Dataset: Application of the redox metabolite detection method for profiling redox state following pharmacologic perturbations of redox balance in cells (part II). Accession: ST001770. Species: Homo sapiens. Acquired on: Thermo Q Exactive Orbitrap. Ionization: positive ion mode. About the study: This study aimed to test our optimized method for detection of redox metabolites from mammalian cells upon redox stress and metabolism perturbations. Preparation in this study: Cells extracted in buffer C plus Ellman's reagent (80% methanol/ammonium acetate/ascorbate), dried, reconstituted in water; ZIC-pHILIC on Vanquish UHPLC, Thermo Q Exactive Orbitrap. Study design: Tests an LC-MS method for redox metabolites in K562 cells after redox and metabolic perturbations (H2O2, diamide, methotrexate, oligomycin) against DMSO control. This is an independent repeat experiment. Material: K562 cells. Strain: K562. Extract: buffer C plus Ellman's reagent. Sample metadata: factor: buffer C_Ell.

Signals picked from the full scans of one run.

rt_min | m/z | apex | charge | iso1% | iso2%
12.09 | 212.084 | 1.5e5 | - | - | -
12.09 | 530.033 | 1.3e5 | - | - | -
12.09 | 97.029 | 1.1e5 | - | - | -
12.09 | 288.083 | 9.3e4 | - | - | -
12.09 | 204.086 | 9.0e4 | - | - | -
12.09 | 97.027 | 7.8e4 | - | - | -
12.09 | 184.064 | 7.7e4 | - | - | -
12.09 | 215.094 | 6.7e4 | - | - | -
12.09 | 985.969 | 6.3e4 | - | - | -
12.09 | 278.202 | 6.2e4 | - | - | -
12.09 | 474.991 | 6.2e4 | - | - | -
12.09 | 212.081 | 5.8e4 | - | - | -
12.09 | 231.061 | 5.7e4 | - | - | -
12.09 | 150.027 | 5.0e4 | - | - | -
12.09 | 289.139 | 5.0e4 | - | - | -
12.09 | 185.070 | 5.0e4 | - | - | -
12.09 | 426.990 | 4.7e4 | - | - | -
12.12 | 259.021 | 1.0e6 | 1 | 7 | -
12.12 | 310.008 | 8.0e5 | - | - | -
12.12 | 444.031 | 5.7e5 | 1 | 14 | -
12.12 | 292.981 | 5.0e5 | - | - | -
12.12 | 528.941 | 4.4e5 | 1 | 8 | -
12.12 | 621.938 | 3.8e5 | 1 | 24 | 18
12.12 | 338.039 | 3.3e5 | - | - | -
12.12 | 176.994 | 1.7e5 | - | - | -
12.12 | 314.963 | 1.7e5 | - | - | -
12.12 | 405.008 | 1.7e5 | - | - | -
12.12 | 422.035 | 1.4e5 | - | - | -
12.12 | 642.870 | 1.2e5 | - | - | -
12.12 | 648.888 | 9.4e4 | - | - | -
12.12 | 337.008 | 8.8e4 | - | - | -
12.12 | 723.928 | 8.7e4 | - | - | -
12.12 | 213.015 | 6.5e4 | - | - | -
12.12 | 176.961 | 6.3e4 | - | - | -
12.12 | 740.846 | 6.2e4 | - | - | -
12.12 | 79.021 | 6.0e4 | - | - | -
12.12 | 190.034 | 6.0e4 | - | - | -
12.12 | 177.113 | 5.3e4 | - | - | -
12.12 | 109.028 | 5.2e4 | - | - | -
12.12 | 365.206 | 5.2e4 | - | - | -
12.12 | 285.183 | 5.1e4 | - | - | -
12.12 | 325.042 | 4.7e4 | - | - | -
12.12 | 167.106 | 4.7e4 | - | - | -
12.12 | 260.001 | 4.5e4 | - | - | -
12.16 | 142.938 | 2.8e5 | - | - | -
12.16 | 299.013 | 2.3e5 | - | - | -
12.16 | 243.026 | 1.9e5 | - | - | -
12.16 | 417.969 | 1.8e5 | - | - | -
12.16 | 212.043 | 1.7e5 | - | - | -
12.16 | 137.983 | 1.6e5 | - | - | -
12.16 | 225.016 | 1.5e5 | - | - | -
12.16 | 264.071 | 1.5e5 | - | - | -
12.16 | 710.650 | 1.4e5 | - | - | -
12.16 | 637.915 | 1.3e5 | - | - | -
12.16 | 414.005 | 9.4e4 | - | - | -
12.16 | 218.974 | 7.7e4 | - | - | -
12.16 | 723.784 | 7.6e4 | - | - | -
12.16 | 384.077 | 7.4e4 | - | - | -
12.16 | 138.055 | 6.3e4 | - | - | -
12.16 | 125.036 | 5.2e4 | - | - | -
12.16 | 475.167 | 5.1e4 | - | - | -
12.16 | 225.071 | 4.8e4 | - | - | -
12.16 | 244.117 | 4.7e4 | - | - | -
12.16 | 719.914 | 4.5e4 | - | - | -
12.19 | 193.034 | 4.2e5 | - | - | -
12.19 | 386.060 | 3.5e5 | - | - | -
12.19 | 139.002 | 3.1e5 | - | - | -
12.19 | 175.023 | 2.4e5 | - | - | -
12.19 | 147.029 | 2.3e5 | - | - | -
12.19 | 129.018 | 1.7e5 | - | - | -
12.19 | 127.039 | 1.4e5 | - | - | -
12.19 | 262.887 | 1.1e5 | - | - | -
12.19 | 868.930 | 9.5e4 | - | - | -
12.19 | 340.018 | 8.7e4 | - | - | -
12.19 | 378.959 | 8.4e4 | - | - | -
12.19 | 111.008 | 7.6e4 | - | - | -
12.19 | 163.075 | 7.0e4 | - | - | -
12.19 | 207.005 | 6.2e4 | - | - | -
12.19 | 862.917 | 6.2e4 | - | - | -
12.19 | 300.201 | 5.2e4 | - | - | -
12.19 | 183.101 | 5.1e4 | - | - | -
12.23 | 621.568 | 4.8e5 | - | - | -
12.23 | 238.092 | 4.4e5 | - | - | -
12.23 | 621.693 | 3.1e5 | - | - | -
12.23 | 824.970 | 2.5e5 | - | - | -
12.23 | 621.067 | 2.3e5 | - | - | -
12.23 | 846.949 | 2.2e5 | - | - | -
12.23 | 482.934 | 2.0e5 | - | - | -
12.23 | 256.030 | 1.9e5 | - | - | -
12.23 | 364.202 | 1.3e5 | 2 | 39 | -
12.23 | 297.056 | 1.2e5 | - | - | -
12.23 | 340.062 | 1.0e5 | - | - | -
12.23 | 152.056 | 9.4e4 | - | - | -
12.23 | 698.970 | 9.1e4 | - | - | -
12.23 | 320.061 | 7.3e4 | - | - | -
12.23 | 230.990 | 7.0e4 | - | - | -
12.23 | 416.985 | 6.3e4 | - | - | -
12.23 | 399.346 | 5.4e4 | - | - | -
12.23 | 100.076 | 4.7e4 | - | - | -
12.23 | 193.133 | 4.7e4 | - | - | -
12.27 | 702.980 | 1.2e5 | - | - | -
12.27 | 680.998 | 1.0e5 | - | - | -
12.27 | 400.969 | 6.4e4 | - | - | -
12.27 | 274.040 | 5.8e4 | - | - | -
12.27 | 447.347 | 5.3e4 | - | - | -
12.27 | 334.964 | 5.0e4 | - | - | -
12.27 | 227.175 | 4.9e4 | - | - | -
12.27 | 272.007 | 4.6e4 | - | - | -
12.27 | 250.188 | 4.6e4 | - | - | -
12.27 | 440.962 | 4.5e4 | - | - | -
12.30 | 710.220 | 7.1e5 | - | - | -
12.30 | 621.318 | 6.2e5 | - | - | -
12.30 | 710.363 | 4.6e5 | - | - | -
12.30 | 464.081 | 3.8e5 | - | - | -
12.30 | 617.822 | 8.0e4 | - | - | -
12.30 | 724.962 | 6.5e4 | - | - | -
12.30 | 282.221 | 5.3e4 | - | - | -
12.30 | 290.123 | 5.2e4 | - | - | -
12.30 | 374.062 | 4.6e4 | - | - | -
12.30 | 265.179 | 4.6e4 | - | - | -
12.34 | 621.443 | 6.5e5 | - | - | -
12.34 | 606.084 | 2.7e5 | - | - | -
12.34 | 621.819 | 2.2e5 | - | - | -
12.34 | 828.756 | 1.1e5 | - | - | -
12.34 | 257.153 | 9.1e4 | - | - | -
12.34 | 823.987 | 8.2e4 | - | - | -
12.34 | 372.034 | 6.2e4 | - | - | -
12.34 | 172.097 | 5.1e4 | - | - | -
12.38 | 710.077 | 9.8e5 | - | - | -
12.38 | 621.192 | 5.4e5 | - | - | -
12.38 | 505.960 | 4.5e5 | - | - | -
12.38 | 828.255 | 4.0e5 | - | - | -
12.38 | 709.647 | 3.8e5 | - | - | -
12.38 | 710.506 | 2.7e5 | - | - | -
12.38 | 827.754 | 1.8e5 | 3 | 219 | -
12.38 | 845.965 | 7.6e4 | - | - | -
12.38 | 358.233 | 6.4e4 | - | - | -
12.38 | 628.065 | 5.2e4 | - | - | -
12.38 | 993.703 | 5.1e4 | - | - | -
12.38 | 867.947 | 4.7e4 | - | - | -
12.41 | 369.249 | 8.7e5 | - | - | -
12.41 | 709.790 | 7.8e5 | 1 | 8 | -
12.41 | 505.973 | 4.0e5 | - | - | -
12.41 | 521.938 | 1.4e5 | - | - | -
12.41 | 527.956 | 1.1e5 | - | - | -
12.41 | 617.063 | 1.1e5 | - | - | -
12.41 | 371.013 | 1.0e5 | - | - | -
12.41 | 603.938 | 9.3e4 | - | - | -
12.41 | 112.050 | 8.1e4 | - | - | -
12.41 | 828.921 | 6.9e4 | - | - | -
12.41 | 639.047 | 6.7e4 | - | - | -
12.41 | 404.025 | 6.4e4 | - | - | -
12.41 | 619.913 | 5.8e4 | - | - | -
12.41 | 351.150 | 5.5e4 | - | - | -
12.41 | 546.987 | 4.9e4 | - | - | -
12.41 | 622.068 | 4.6e4 | - | - | -
12.45 | 306.092 | 2.5e5 | - | - | -
12.45 | 353.003 | 1.3e5 | - | - | -
12.45 | 616.081 | 1.2e5 | - | - | -
12.45 | 495.075 | 9.4e4 | - | - | -
12.48 | 185.128 | 1.6e5 | - | - | -
12.48 | 370.252 | 1.5e5 | - | - | -
12.48 | 191.139 | 1.3e5 | - | - | -
12.48 | 328.074 | 8.1e4 | - | - | -
12.52 | 344.184 | 2.2e5 | - | - | -
12.52 | 155.079 | 2.2e5 | - | - | -
12.52 | 177.061 | 9.0e4 | - | - | -
12.52 | 170.092 | 6.2e4 | - | - | -
12.52 | 275.037 | 4.9e4 | - | - | -
12.52 | 189.179 | 4.5e4 | - | - | -
12.56 | 191.164 | 1.2e5 | - | - | -
12.56 | 165.088 | 7.5e4 | - | - | -
12.56 | 621.943 | 7.4e4 | - | - | -
12.59 | 357.249 | 4.4e5 | - | - | -
12.59 | 827.921 | 2.7e5 | 2 | 88 | -
12.59 | 70.065 | 2.4e5 | - | - | -
12.59 | 236.998 | 1.9e5 | - | - | -
12.59 | 933.554 | 1.0e5 | 3 | 93 | -
12.59 | 988.351 | 7.9e4 | - | - | -
12.59 | 110.071 | 6.7e4 | - | - | -
12.63 | 424.101 | 7.1e5 | 1 | 16 | -
12.63 | 157.170 | 3.5e5 | - | - | -
12.63 | 446.083 | 1.2e5 | - | - | -
12.63 | 179.128 | 7.9e4 | - | - | -
12.67 | 189.134 | 4.1e5 | - | - | -
12.67 | 384.966 | 2.7e5 | - | - | -
12.67 | 988.703 | 1.6e5 | - | - | -
12.67 | 988.821 | 8.1e4 | - | - | -
12.67 | 392.995 | 6.2e4 | - | - | -
12.67 | 143.107 | 5.0e4 | - | - | -
12.67 | 192.050 | 4.9e4 | - | - | -
12.70 | 234.077 | 9.0e5 | - | - | -
12.70 | 988.644 | 2.0e5 | - | - | -
12.70 | 933.775 | 1.7e5 | - | - | -
12.70 | 828.589 | 1.6e5 | - | - | -
12.70 | 988.585 | 1.6e5 | - | - | -
12.70 | 358.252 | 7.6e4 | - | - | -
12.70 | 291.639 | 6.7e4 | - | - | -
12.70 | 198.943 | 5.3e4 | - | - | -
12.70 | 429.974 | 4.7e4 | - | - | -
